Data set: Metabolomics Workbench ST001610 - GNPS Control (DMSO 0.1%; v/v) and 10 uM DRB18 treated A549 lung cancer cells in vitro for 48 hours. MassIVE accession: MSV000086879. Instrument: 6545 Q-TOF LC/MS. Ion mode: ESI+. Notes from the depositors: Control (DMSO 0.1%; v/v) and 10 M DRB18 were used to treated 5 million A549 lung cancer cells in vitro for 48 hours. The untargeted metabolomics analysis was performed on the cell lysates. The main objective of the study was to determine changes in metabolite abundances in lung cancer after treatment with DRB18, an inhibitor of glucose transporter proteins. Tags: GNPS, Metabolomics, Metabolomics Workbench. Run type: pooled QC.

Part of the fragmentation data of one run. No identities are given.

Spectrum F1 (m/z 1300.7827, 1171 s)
strong (>30%): 663.452 664.457
medium (5-30%): 621.308 607.390 608.394 622.313 665.461

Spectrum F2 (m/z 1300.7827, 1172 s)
strong (>30%): 663.452 664.453
medium (5-30%): 607.389 621.310 622.312 665.457 608.394 565.247 551.323 623.321

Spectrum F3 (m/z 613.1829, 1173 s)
strong (>30%): 357.068 358.070 356.068 73.046 282.050 283.046 223.083 222.085 359.070 147.063

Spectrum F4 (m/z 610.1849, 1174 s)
strong (>30%): 355.071 356.072
medium (5-30%): 221.085 281.050 73.046 357.068 266.999 147.065 222.086 400.985

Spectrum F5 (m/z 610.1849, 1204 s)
strong (>30%): 355.070 221.084
medium (5-30%): 73.046 356.071 281.050 357.068 147.065 267.000 222.085 223.084

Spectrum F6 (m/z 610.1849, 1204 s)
strong (>30%): 355.071 356.071 221.085
medium (5-30%): 281.051 73.046 357.066 266.998 147.064 222.085 282.053

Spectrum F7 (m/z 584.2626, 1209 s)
strong (>30%): 584.261
medium (5-30%): 299.138
weak (<5%): 300.140 286.136 211.091 221.083
